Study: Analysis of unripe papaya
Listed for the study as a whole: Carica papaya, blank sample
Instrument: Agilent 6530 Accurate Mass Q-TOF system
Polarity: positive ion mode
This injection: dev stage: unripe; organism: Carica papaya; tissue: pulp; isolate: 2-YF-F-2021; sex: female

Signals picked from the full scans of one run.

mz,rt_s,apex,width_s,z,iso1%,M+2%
158.965,222,6.4e3,20,-,-,-
922.010,227,1.4e4,1,1,22,-
922.010,249,3.2e4,1,1,21,-
121.051,249,1.0e4,1,-,-,-
158.967,262,6.7e3,4,-,-,-
922.010,263,7.3e3,1,1,22,-
151.035,274,5.8e3,34,-,-,-
127.026,283,5.4e3,66,-,-,-
922.010,286,3.3e4,1,1,19,-
121.051,286,1.1e4,1,-,-,-
328.138,291,8.0e3,15,-,-,-
158.964,297,6.9e3,40,-,-,-
127.074,297,6.1e3,2,-,-,-
328.143,298,6.6e3,2,-,-,-
158.965,315,7.2e3,24,-,-,-
158.962,315,6.4e3,2,-,-,-
922.010,323,3.2e4,1,1,19,-
121.051,323,1.1e4,1,-,-,-
127.025,325,6.8e3,34,-,-,-
141.958,328,1.1e4,164,-,-,-
120.081,329,2.2e4,11,-,-,-
166.086,330,6.1e4,12,1,11,2
151.035,342,5.5e3,13,-,-,-
127.072,346,7.4e3,159,-,-,-
127.025,347,5.6e3,15,-,-,-
110.009,348,1.0e4,118,-,-,-
141.960,357,1.1e4,4,-,-,-
922.010,364,4.2e4,1,1,18,3
121.051,364,1.1e4,1,-,-,-
158.964,367,6.9e3,15,-,-,-
127.024,368,6.2e3,14,-,-,-
110.008,371,1.0e4,16,-,-,-
127.024,377,6.6e3,25,-,-,-
127.071,379,7.5e3,25,-,-,-
141.958,380,1.2e4,36,-,-,-
158.964,380,6.8e3,30,-,-,-
110.009,391,1.2e4,60,-,-,-
127.071,393,6.6e3,11,-,-,-
141.959,397,1.1e4,9,-,-,-
158.962,404,6.4e3,4,-,-,-
127.025,405,6.4e3,12,-,-,-
141.958,408,1.2e4,30,-,-,-
158.964,410,7.0e3,9,-,-,-
127.072,411,7.1e3,23,-,-,-
922.010,416,4.6e4,1,1,20,-
121.051,416,1.3e4,1,-,-,-
127.024,417,6.5e3,26,-,-,-
158.965,420,7.2e3,15,-,-,-
158.967,433,6.2e3,1,1,10,-
127.071,434,7.1e3,85,-,-,-
110.008,446,1.1e4,121,-,-,-
158.964,448,6.9e3,18,-,-,-
141.958,452,1.1e4,21,-,-,-
158.963,457,6.8e3,16,-,-,-
158.964,471,6.9e3,29,-,-,-
141.957,472,1.1e4,22,-,-,-
922.010,474,6.7e3,2,-,-,-
922.010,498,6.7e4,1,1,20,-
121.051,498,1.6e4,1,-,-,-
127.026,501,6.1e3,2,-,-,-
158.965,501,6.6e3,6,-,-,-
110.009,505,1.0e4,4,-,-,-
127.071,506,7.2e3,25,-,-,-
158.965,507,6.6e3,4,-,-,-
158.964,516,6.8e3,15,-,-,-
151.034,520,6.3e3,199,1,20,-
158.965,527,6.4e3,2,-,-,-
127.024,530,6.9e3,112,1,17,-
141.958,531,1.2e4,80,1,10,-
127.071,542,7.0e3,41,-,-,-
127.023,547,5.8e3,5,-,-,-
168.047,552,2.1e4,5,-,-,-
432.024,554,5.6e3,1,-,-,-
432.027,555,6.0e3,1,-,-,-
168.048,556,2.9e4,14,-,-,-
330.100,557,7.2e3,11,1,19,11
432.023,557,6.2e3,3,1,37,-
415.043,558,5.5e3,1,-,-,-
922.010,558,6.7e4,1,1,19,-
121.051,558,1.1e4,2,-,-,-
922.010,574,2.4e4,1,1,22,-
121.051,574,5.6e3,1,-,-,-
158.964,575,7.3e3,67,-,-,-
151.034,578,6.4e3,23,-,-,-
127.024,581,7.0e3,40,-,-,-
141.958,584,1.2e4,61,-,-,-
127.071,597,7.0e3,44,-,-,-
127.023,603,6.8e3,22,-,-,-
151.030,611,5.6e3,2,-,-,-
151.034,612,6.3e3,21,-,-,-
158.964,613,7.0e3,10,1,12,-
110.008,614,1.1e4,61,-,-,-
127.074,616,6.3e3,2,-,-,-
110.009,618,1.1e4,11,-,-,-
141.958,621,1.2e4,9,-,-,-
151.035,621,6.1e3,7,-,-,-
922.010,624,4.2e4,1,1,18,3
121.051,624,9.0e3,1,-,-,-
141.960,625,1.1e4,1,-,-,-
151.034,627,6.2e3,23,-,-,-
127.024,637,6.8e3,34,-,-,-
158.964,643,7.7e3,29,-,-,-
110.008,645,1.2e4,22,-,-,-
141.958,650,1.3e4,27,-,-,-
151.035,652,6.2e3,5,-,-,-
110.008,655,1.2e4,49,-,-,-
141.957,660,1.3e4,43,-,-,-
158.964,681,7.7e3,36,-,-,-
127.023,684,6.9e3,48,-,-,-
151.034,688,6.5e3,43,-,-,-
127.071,692,7.7e3,80,-,-,-
158.963,693,6.9e3,6,-,-,-
141.957,699,1.2e4,30,-,-,-
127.023,701,6.7e3,30,-,-,-
158.964,701,6.6e3,30,-,-,-
151.034,702,6.0e3,30,-,-,-
110.008,710,1.1e4,30,-,-,-
141.958,731,1.1e4,31,-,-,-
127.023,732,6.2e3,34,-,-,-
158.964,733,6.0e3,30,-,-,-
110.008,734,1.1e4,53,-,-,-
151.035,736,6.0e3,53,-,-,-
127.071,738,8.0e3,19,-,-,-
110.007,763,9.0e3,3,-,-,-
158.964,764,5.9e3,6,-,-,-
127.072,768,8.4e3,35,-,-,-
141.958,768,9.3e3,16,-,-,-
127.024,776,6.1e3,21,-,-,-
158.965,776,5.6e3,13,-,-,-
141.958,785,8.9e3,88,-,-,-
158.964,786,5.9e3,29,1,10,-
110.009,796,8.8e3,232,-,-,-
127.072,800,7.7e3,82,-,-,-
418.243,816,2.7e4,15,1,25,-
298.097,821,4.6e4,7,1,15,7
296.169,825,6.6e3,5,1,17,-
205.096,830,1.7e4,7,-,-,-
188.070,830,1.0e4,7,1,17,-
418.244,861,8.6e4,8,1,22,5
418.245,868,3.1e4,6,-,-,-
141.959,879,6.5e3,26,-,-,-
418.243,882,1.1e4,11,-,-,-
110.011,893,7.2e3,3,-,-,-
412.278,895,7.6e3,6,1,25,-
141.958,901,6.2e3,40,-,-,-
130.159,912,2.0e4,5,1,10,-
127.072,918,7.6e3,55,-,-,-
272.185,923,1.2e4,7,1,19,-
141.958,937,5.7e3,27,-,-,-
256.191,951,9.7e5,7,1,16,-
238.180,952,8.8e3,7,-,-,-
258.197,952,1.7e4,7,-,-,-
388.251,968,6.2e3,4,-,-,-
388.255,970,6.4e3,7,-,-,-
141.958,972,5.6e3,54,-,-,-
372.202,973,6.5e3,5,1,24,-
432.279,992,6.7e3,6,-,-,-
256.192,998,8.9e3,5,-,-,-
141.960,1008,5.4e3,6,-,-,-
127.072,1011,8.2e3,137,-,-,-
258.206,1028,8.7e3,4,1,18,-
141.958,1036,5.6e3,80,-,-,-
247.186,1044,1.1e4,5,-,-,-
475.353,1049,1.7e4,5,1,35,-
238.181,1049,3.0e4,5,2,34,-
922.010,1050,7.5e3,6,1,18,-
374.144,1082,3.2e4,4,-,-,-
375.147,1082,5.7e3,4,1,21,-
270.206,1096,1.2e4,3,1,18,-
183.185,1096,9.5e3,5,1,17,-
110.009,1108,8.4e3,137,-,-,-
251.185,1111,1.4e4,10,1,16,3
354.174,1111,7.3e3,2,-,-,-
399.141,1118,6.7e3,4,-,-,-
182.190,1134,1.1e4,12,-,-,-
922.010,1153,7.1e3,24,1,19,-
110.009,1166,7.6e3,14,-,-,-
180.159,1175,5.4e3,18,-,-,-
89.060,1177,9.8e3,18,1,7,-
164.136,1177,9.8e3,17,-,-,-
163.133,1178,1.0e5,18,-,-,-
107.071,1178,2.4e4,17,-,-,-
410.202,1194,9.7e3,5,1,24,7
207.158,1208,6.7e3,9,-,-,-
110.009,1228,8.0e3,71,-,-,-
127.072,1229,8.5e3,147,-,-,-
163.128,1239,6.3e3,2,-,-,-
127.065,1244,7.5e3,2,-,-,-
110.009,1255,8.4e3,81,-,-,-
171.148,1255,5.4e3,5,-,-,-
171.148,1260,6.8e3,7,-,-,-
127.072,1263,8.7e3,48,-,-,-
186.222,1264,1.8e4,8,-,-,-
151.035,1266,5.4e3,64,-,-,-
121.051,1268,1.2e4,1,-,-,-
922.010,1268,2.9e4,1,1,20,-
163.132,1270,6.0e3,16,-,-,-
922.010,1271,1.9e4,2,1,19,4
121.051,1271,7.6e3,2,-,-,-
163.132,1281,5.7e3,28,-,-,-
